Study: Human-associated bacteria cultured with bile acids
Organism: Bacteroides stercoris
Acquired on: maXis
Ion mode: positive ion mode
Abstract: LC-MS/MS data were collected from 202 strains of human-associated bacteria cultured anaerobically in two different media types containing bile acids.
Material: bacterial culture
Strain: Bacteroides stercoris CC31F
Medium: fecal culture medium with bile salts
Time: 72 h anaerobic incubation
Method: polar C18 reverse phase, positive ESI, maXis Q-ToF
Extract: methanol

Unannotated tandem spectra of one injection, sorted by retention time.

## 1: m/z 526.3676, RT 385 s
[97.1000, 10]
[104.1042, 11]
[142.0268, 20]
[175.0344, 9]
[184.0726, 8]
[184.9756, 9]
[216.1862, 9]
[226.1632, 9]
[247.2472, 11]
[257.2265, 10]
[271.2169, 10]
[290.2178, 9]
[301.0211, 11]
[302.9150, 9]
[317.2167, 12]
[320.9819, 10]
[340.8775, 8]
[368.3384, 21]
[383.3322, 100]
[384.3299, 30]
[388.9912, 10]
[390.3009, 9]
[396.1844, 8]
[447.2242, 16]
[448.2049, 9]
[458.0976, 10]
[459.1013, 9]
[479.1385, 8]

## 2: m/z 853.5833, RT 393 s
[115.9643, 4]
[123.9533, 3]
[126.0554, 3]
[176.1397, 4]
[184.0751, 12]
[186.0768, 4]
[187.0189, 3]
[288.1200, 4]
[382.7733, 3]
[406.7676, 3]
[416.2148, 3]
[589.5249, 4]
[614.0682, 4]
[614.9882, 4]
[615.1158, 3]
[646.2933, 3]
[670.5993, 15]
[671.1288, 4]
[671.6400, 4]
[750.0469, 4]
[791.8781, 3]
[792.5778, 3]
[793.6044, 4]
[794.5961, 6]
[795.6087, 7]
[808.9908, 3]
[850.6705, 4]
[853.5870, 100]

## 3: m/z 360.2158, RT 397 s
[77.0053, 5]
[80.9466, 9]
[90.9789, 11]
[93.0670, 5]
[115.0561, 5]
[123.0845, 9]
[133.0944, 5]
[143.0039, 10]
[158.9623, 5]
[165.0389, 10]
[176.1551, 9]
[190.1233, 5]
[190.1625, 5]
[210.9018, 4]
[247.1104, 5]
[265.1451, 6]
[269.3167, 7]
[275.7862, 5]
[305.2007, 5]
[358.1910, 3]
[360.2129, 100]

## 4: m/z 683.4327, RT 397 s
[101.0412, 10]
[104.1067, 7]
[167.0126, 7]
[191.0462, 10]
[200.1017, 7]
[210.0444, 8]
[235.1184, 6]
[253.1444, 10]
[302.8176, 7]
[323.2608, 7]
[344.9969, 7]
[391.1906, 7]
[406.3018, 10]
[414.9650, 6]
[415.0417, 9]
[416.8996, 7]
[438.1917, 6]
[438.8175, 7]
[478.1884, 5]
[497.2721, 7]
[499.3765, 7]
[512.4808, 6]
[518.9417, 7]
[549.3036, 6]
[552.3331, 6]
[652.1285, 7]
[667.7788, 6]
[683.4278, 100]

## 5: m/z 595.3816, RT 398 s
[99.0815, 6]
[139.0726, 6]
[153.0944, 8]
[169.0051, 7]
[184.0733, 12]
[193.0834, 7]
[217.0630, 8]
[245.0000, 7]
[258.0429, 9]
[264.2729, 5]
[323.9386, 6]
[337.2366, 8]
[341.2745, 7]
[355.1987, 5]
[361.1678, 6]
[362.9653, 9]
[395.0553, 6]
[397.3206, 7]
[410.1013, 6]
[416.0314, 9]
[454.3457, 5]
[502.9685, 4]
[509.2547, 8]
[592.3198, 7]
[592.4216, 12]
[593.3511, 5]
[593.4012, 5]
[595.3750, 100]

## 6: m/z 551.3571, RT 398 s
[128.9544, 20]
[141.9558, 8]
[143.0660, 9]
[157.0840, 8]
[158.9857, 8]
[171.1118, 8]
[174.0619, 11]
[184.0875, 10]
[184.8927, 8]
[193.0122, 9]
[195.0022, 9]
[197.0323, 11]
[208.0036, 9]
[215.0849, 9]
[215.1197, 8]
[218.0764, 11]
[281.0577, 8]
[281.2962, 9]
[296.3188, 16]
[324.8098, 8]
[333.1860, 8]
[345.3053, 8]
[358.0937, 8]
[407.1955, 11]
[438.2718, 10]
[515.0141, 8]
[533.3294, 9]
[551.3544, 100]

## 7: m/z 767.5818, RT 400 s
[86.0964, 7]
[95.0843, 5]
[165.1288, 8]
[175.1009, 6]
[184.0745, 60]
[185.0740, 10]
[236.1716, 7]
[237.1900, 5]
[275.2058, 10]
[279.9556, 6]
[301.1046, 6]
[316.2304, 6]
[326.2865, 8]
[341.1147, 6]
[357.2802, 100]
[358.2813, 23]
[358.3233, 6]
[386.9288, 7]
[492.7614, 6]
[520.0420, 6]
[566.5757, 6]
[568.2449, 6]
[582.3205, 6]
[624.3649, 6]
[658.7834, 7]
[708.2128, 6]
[731.5560, 6]
[763.5997, 6]

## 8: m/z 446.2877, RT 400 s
[94.0514, 6]
[99.0776, 9]
[121.0629, 7]
[165.0558, 8]
[177.0490, 9]
[179.0352, 7]
[183.0588, 6]
[233.1182, 6]
[262.2497, 8]
[264.2723, 6]
[285.8152, 5]
[305.0835, 10]
[320.0563, 9]
[336.1432, 7]
[343.1546, 9]
[359.0154, 6]
[369.2475, 6]
[375.7141, 7]
[380.2530, 6]
[385.1522, 8]
[400.2059, 6]
[401.0229, 8]
[402.2018, 7]
[404.3391, 12]
[425.1430, 6]
[443.3320, 24]
[444.3356, 14]
[446.2852, 100]

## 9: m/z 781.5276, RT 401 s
[144.9921, 3]
[146.9783, 3]
[184.0740, 18]
[186.0778, 3]
[190.0191, 3]
[218.0482, 3]
[264.2637, 3]
[268.8154, 3]
[270.8855, 3]
[278.9229, 3]
[297.1299, 3]
[302.1393, 3]
[368.7031, 3]
[438.6748, 3]
[494.3385, 3]
[506.2982, 3]
[553.0692, 3]
[579.5334, 4]
[601.5208, 4]
[636.3948, 3]
[691.3906, 4]
[722.5376, 3]
[724.5671, 4]
[725.5210, 8]
[725.5706, 3]
[730.9034, 3]
[779.4268, 7]
[781.5259, 100]

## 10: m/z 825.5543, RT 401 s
[84.0480, 4]
[86.0964, 4]
[146.9786, 4]
[162.9099, 4]
[184.0733, 100]
[185.0708, 4]
[189.1649, 5]
[195.1508, 5]
[263.1318, 4]
[280.2469, 5]
[315.1960, 5]
[317.2078, 5]
[340.3228, 4]
[409.1707, 4]
[433.2608, 4]
[455.3401, 5]
[460.7635, 5]
[533.3718, 4]
[566.5521, 47]
[567.5639, 13]
[642.5842, 21]
[643.5796, 12]
[686.4556, 4]
[766.5844, 23]
[767.5749, 5]
[770.5703, 4]
[823.5200, 6]
[825.5505, 47]

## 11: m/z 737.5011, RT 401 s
[125.0025, 7]
[127.1127, 4]
[128.9575, 3]
[184.0733, 53]
[333.2262, 4]
[346.7854, 4]
[387.2212, 3]
[394.1845, 3]
[443.1351, 3]
[455.3402, 6]
[465.2675, 5]
[475.2618, 4]
[498.1645, 5]
[503.1682, 6]
[518.9996, 3]
[533.3511, 4]
[535.2436, 4]
[572.3719, 3]
[606.9703, 4]
[607.2950, 4]
[660.3226, 3]
[676.5325, 3]
[692.5297, 3]
[697.0034, 5]
[734.5624, 3]
[735.4263, 3]
[735.5601, 3]
[737.5045, 100]

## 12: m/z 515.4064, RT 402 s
[83.0597, 100]
[84.0626, 12]
[99.0603, 3]
[142.0437, 3]
[151.0401, 5]
[253.0267, 2]
[253.1075, 5]
[280.2312, 2]
[282.9692, 2]
[321.1436, 2]
[380.7116, 2]
[391.7807, 2]
[396.0466, 3]
[455.3370, 32]
[456.3468, 2]
[457.3310, 3]
[513.3311, 2]
[513.4089, 3]

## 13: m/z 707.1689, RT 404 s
[127.1136, 4]
[170.0125, 3]
[184.0731, 14]
[193.0768, 2]
[225.0592, 7]
[239.1486, 3]
[244.8434, 3]
[250.1915, 3]
[252.8819, 3]
[270.0008, 3]
[277.9455, 2]
[355.0714, 5]
[355.2604, 3]
[356.8889, 3]
[358.0707, 3]
[362.0199, 2]
[381.0321, 3]
[400.9908, 3]
[421.2189, 2]
[424.2445, 3]
[450.7929, 3]
[505.9775, 2]
[572.9863, 2]
[574.3431, 3]
[641.3931, 3]
[691.0960, 4]
[693.4844, 4]
[707.1715, 100]

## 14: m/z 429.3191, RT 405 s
[93.0671, 5]
[141.0226, 8]
[142.9397, 6]
[150.9706, 5]
[153.0211, 4]
[158.9624, 11]
[167.0586, 4]
[170.0150, 7]
[175.0368, 6]
[182.1562, 7]
[184.0746, 6]
[189.0932, 6]
[194.9933, 5]
[195.0674, 5]
[224.1302, 5]
[233.0617, 5]
[244.1297, 5]
[255.2203, 6]
[258.9290, 6]
[293.1513, 6]
[311.1852, 9]
[361.3260, 5]
[368.0688, 5]
[369.2764, 5]
[389.1692, 5]
[392.2652, 7]
[427.3050, 6]
[429.3149, 100]

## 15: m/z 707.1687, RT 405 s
[83.0853, 6]
[158.9875, 7]
[163.0050, 5]
[178.9935, 6]
[184.0744, 15]
[185.0768, 7]
[190.9015, 5]
[223.9092, 6]
[252.8678, 6]
[264.8456, 5]
[292.2625, 6]
[294.0135, 6]
[303.0174, 7]
[325.8893, 6]
[339.1843, 8]
[342.7702, 5]
[355.3376, 5]
[357.0653, 5]
[364.2865, 6]
[372.2610, 5]
[417.2333, 7]
[423.1948, 6]
[449.2033, 6]
[518.1473, 6]
[600.0952, 6]
[649.6927, 5]
[703.4172, 5]
[707.1693, 100]

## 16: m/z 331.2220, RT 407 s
[82.0730, 9]
[91.0456, 10]
[137.1304, 12]
[142.9876, 6]
[153.0648, 5]
[193.0119, 10]
[196.0512, 7]
[218.8712, 18]
[223.0623, 10]
[225.0366, 7]
[240.2655, 10]
[251.1382, 8]
[270.1006, 7]
[301.1411, 9]
[315.1772, 9]
[329.1341, 8]
[331.2220, 100]

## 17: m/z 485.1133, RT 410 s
[159.0802, 6]
[163.1125, 12]
[181.9684, 8]
[191.8995, 9]
[203.0644, 7]
[218.0981, 11]
[222.0870, 7]
[225.0424, 7]
[228.0237, 9]
[243.0568, 8]
[255.1169, 6]
[264.9673, 11]
[272.9951, 6]
[283.0469, 10]
[285.1511, 6]
[287.0796, 6]
[302.9110, 9]
[343.1594, 10]
[355.0638, 8]
[359.2014, 9]
[393.0969, 7]
[395.9666, 7]
[406.7883, 10]
[425.2206, 5]
[437.2593, 6]
[438.2740, 10]
[441.3188, 7]
[485.1156, 100]

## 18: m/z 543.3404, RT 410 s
[95.0845, 2]
[118.0877, 2]
[140.9643, 2]
[200.9543, 2]
[251.0920, 2]
[279.1559, 10]
[283.2623, 5]
[284.2962, 4]
[360.2209, 2]
[396.2604, 2]
[407.1787, 2]
[407.2395, 100]
[408.2430, 21]
[409.2516, 7]
[469.1855, 2]
[474.2833, 2]
[476.3065, 10]
[485.1021, 3]
[487.1113, 4]
[487.2799, 5]
[540.5477, 2]
[541.3329, 2]
[541.3813, 5]
[543.3405, 58]

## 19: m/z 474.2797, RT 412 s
[80.9488, 11]
[82.9428, 8]
[90.9774, 8]
[108.8481, 9]
[121.1032, 7]
[149.0206, 9]
[184.0748, 13]
[186.0469, 7]
[195.0032, 8]
[200.9668, 8]
[201.0895, 8]
[203.0496, 9]
[205.1539, 7]
[207.0643, 9]
[217.0483, 8]
[273.1502, 11]
[307.1029, 26]
[307.2637, 10]
[335.1779, 8]
[348.2061, 9]
[355.2660, 9]
[365.1790, 13]
[375.9528, 11]
[408.8249, 10]
[418.2136, 11]
[420.2320, 7]
[472.3822, 11]
[474.2824, 100]

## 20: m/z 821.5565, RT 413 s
[86.0979, 4]
[109.1048, 2]
[124.9979, 3]
[184.0734, 100]
[185.0782, 12]
[186.0774, 4]
[642.5859, 5]
[764.5917, 3]
[766.5801, 4]
[817.6648, 2]
[821.5472, 16]

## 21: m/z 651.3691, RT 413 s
[115.0863, 4]
[116.0806, 4]
[123.0791, 4]
[156.9628, 4]
[160.9917, 4]
[169.0497, 4]
[184.0535, 6]
[184.0745, 16]
[264.2677, 6]
[289.1013, 3]
[336.2037, 5]
[344.2489, 3]
[348.9848, 4]
[354.0594, 5]
[372.3459, 4]
[375.2581, 3]
[377.2394, 4]
[407.2346, 3]
[416.2979, 4]
[439.2080, 4]
[521.3163, 3]
[530.2087, 4]
[595.3115, 11]
[647.4420, 3]
[648.4369, 11]
[648.4937, 3]
[649.5098, 4]
[651.3680, 100]

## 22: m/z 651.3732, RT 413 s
[89.0609, 3]
[101.0735, 3]
[127.0604, 3]
[140.9666, 2]
[149.9848, 2]
[158.9885, 2]
[184.0768, 8]
[252.8784, 4]
[266.1493, 3]
[267.1737, 2]
[279.1562, 4]
[310.8376, 2]
[343.9545, 2]
[407.2371, 2]
[416.3038, 4]
[422.1849, 2]
[437.2098, 3]
[499.1386, 2]
[594.2614, 2]
[595.3057, 15]
[596.3132, 5]
[623.3630, 3]
[647.4193, 3]
[648.4281, 7]
[648.4963, 5]
[648.5366, 2]
[649.4290, 3]
[651.3721, 100]

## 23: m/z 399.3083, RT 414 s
[95.0834, 6]
[96.9944, 5]
[119.0878, 5]
[126.9730, 5]
[130.9487, 4]
[137.0512, 4]
[144.9683, 7]
[154.0790, 4]
[163.0769, 5]
[185.8906, 4]
[199.0208, 4]
[202.1685, 4]
[207.9539, 4]
[223.9633, 4]
[241.0492, 7]
[252.2702, 11]
[264.2690, 8]
[269.2021, 5]
[287.1148, 5]
[293.1262, 4]
[298.2766, 28]
[299.2532, 4]
[300.1874, 5]
[309.0111, 4]
[313.8660, 5]
[359.2453, 4]
[396.4152, 4]
[399.3073, 100]

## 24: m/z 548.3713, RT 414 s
[80.9471, 9]
[83.0606, 100]
[105.0680, 10]
[175.1216, 13]
[184.0716, 10]
[185.0426, 8]
[221.1467, 11]
[223.1298, 10]
[235.1747, 20]
[237.1207, 10]
[263.1288, 8]
[298.3636, 10]
[305.0731, 9]
[307.0779, 9]
[339.0260, 8]
[353.2512, 8]
[375.7976, 10]
[407.2480, 12]
[451.2488, 10]
[462.3538, 8]
[488.2976, 17]
[489.2763, 10]
[491.3107, 9]
[499.3690, 7]
[532.7922, 8]
[532.8570, 11]
[546.3663, 14]
[546.8622, 8]

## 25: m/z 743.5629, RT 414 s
[124.9971, 2]
[139.0795, 1]
[140.0680, 1]
[167.0551, 1]
[184.0738, 10]
[212.9932, 1]
[275.2874, 2]
[280.1414, 2]
[282.9266, 2]
[289.0166, 1]
[325.1858, 2]
[346.7820, 2]
[379.2440, 3]
[416.0343, 2]
[461.3560, 2]
[465.3042, 2]
[479.3318, 1]
[510.9395, 2]
[592.5276, 1]
[605.5300, 2]
[630.4785, 2]
[687.4816, 2]
[698.9811, 2]
[704.3133, 2]
[739.5316, 3]
[740.1359, 2]
[740.5632, 2]
[743.5644, 100]

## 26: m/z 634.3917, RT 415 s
[82.9435, 4]
[132.9854, 3]
[138.9069, 5]
[174.9810, 4]
[184.8917, 4]
[201.0732, 4]
[220.1409, 4]
[224.9220, 6]
[228.0653, 5]
[249.1835, 3]
[253.1365, 5]
[255.8488, 4]
[295.8800, 3]
[321.2042, 4]
[325.2120, 3]
[337.2359, 3]
[377.2426, 3]
[402.1579, 5]
[416.9229, 4]
[496.1486, 3]
[518.9880, 3]
[532.3267, 9]
[577.0247, 5]
[578.3309, 11]
[581.1306, 4]
[629.5337, 4]
[632.4235, 3]
[634.3931, 100]

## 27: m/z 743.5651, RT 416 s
[80.9492, 1]
[145.1232, 1]
[146.1245, 1]
[184.0726, 4]
[482.2964, 1]
[683.5253, 1]
[701.2070, 1]
[739.5479, 4]
[740.5563, 2]
[741.5522, 1]
[743.5640, 100]

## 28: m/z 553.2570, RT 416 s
[80.9458, 18]
[88.0740, 11]
[118.0863, 11]
[169.0018, 12]
[184.9817, 12]
[191.0678, 11]
[207.0891, 12]
[208.9749, 11]
[257.2123, 11]
[260.0796, 13]
[264.2655, 21]
[266.9945, 13]
[270.1611, 11]
[279.1195, 14]
[293.1673, 16]
[298.3528, 26]
[308.0817, 12]
[317.1466, 14]
[323.1505, 11]
[329.0671, 19]
[349.1533, 13]
[381.1786, 11]
[411.1861, 11]
[501.4820, 13]
[550.6263, 91]
[551.3633, 13]
[551.6302, 54]
[553.2578, 100]

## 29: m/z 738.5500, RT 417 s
[75.0669, 1]
[83.0613, 1]
[124.9983, 2]
[145.1223, 10]
[155.1065, 1]
[164.1061, 1]
[184.0744, 13]
[185.0761, 1]
[197.0329, 1]
[199.1293, 1]
[217.1886, 2]
[264.2715, 1]
[307.1615, 1]
[343.2325, 1]
[437.1844, 1]
[437.3786, 1]
[438.2831, 1]
[484.3191, 2]
[507.0650, 1]
[523.2454, 1]
[558.4976, 1]
[576.5014, 1]
[674.5038, 1]
[691.5206, 1]
[733.2245, 1]
[735.4951, 3]
[736.5076, 3]
[738.5503, 100]

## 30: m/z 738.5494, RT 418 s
[115.9648, 1]
[123.0430, 1]
[125.0027, 1]
[145.1246, 2]
[158.9635, 1]
[184.0746, 10]
[185.0774, 2]
[205.0877, 1]
[252.1653, 1]
[255.9398, 1]
[313.1299, 1]
[325.2049, 1]
[381.1372, 1]
[401.2819, 1]
[407.2469, 1]
[412.7886, 1]
[427.2480, 1]
[484.3267, 1]
[653.9649, 1]
[660.7476, 1]
[688.1297, 1]
[691.5522, 1]
[692.4942, 1]
[696.5029, 1]
[735.4822, 2]
[735.5308, 1]
[736.5265, 1]
[738.5490, 100]

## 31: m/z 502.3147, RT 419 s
[80.9467, 11]
[90.9756, 11]
[121.1064, 12]
[136.0583, 17]
[184.8912, 13]
[200.0271, 22]
[226.9517, 16]
[238.9427, 13]
[240.2344, 45]
[252.8808, 46]
[253.8830, 11]
[259.0958, 12]
[263.1601, 12]
[266.1740, 11]
[284.8122, 15]
[291.1604, 16]
[293.1403, 14]
[378.2713, 17]
[402.2271, 11]
[402.2739, 11]
[413.2474, 11]
[446.2475, 18]
[447.2480, 14]
[477.0898, 16]
[481.3148, 17]
[499.3610, 12]
[500.3671, 13]
[502.3132, 100]

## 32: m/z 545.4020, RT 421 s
[90.9762, 4]
[95.0825, 4]
[162.9440, 4]
[192.1774, 3]
[204.0311, 3]
[223.7583, 3]
[229.0429, 4]
[254.9982, 4]
[276.1729, 3]
[277.8529, 3]
[280.1577, 4]
[282.8420, 3]
[286.0449, 4]
[288.0315, 3]
[298.3535, 3]
[339.2953, 4]
[380.4300, 3]
[408.2394, 3]
[485.2675, 3]
[486.2617, 3]
[487.3467, 3]
[487.4129, 3]
[489.7528, 3]
[499.9617, 3]
[527.5126, 3]
[530.1948, 3]
[531.8525, 3]
[545.4042, 100]
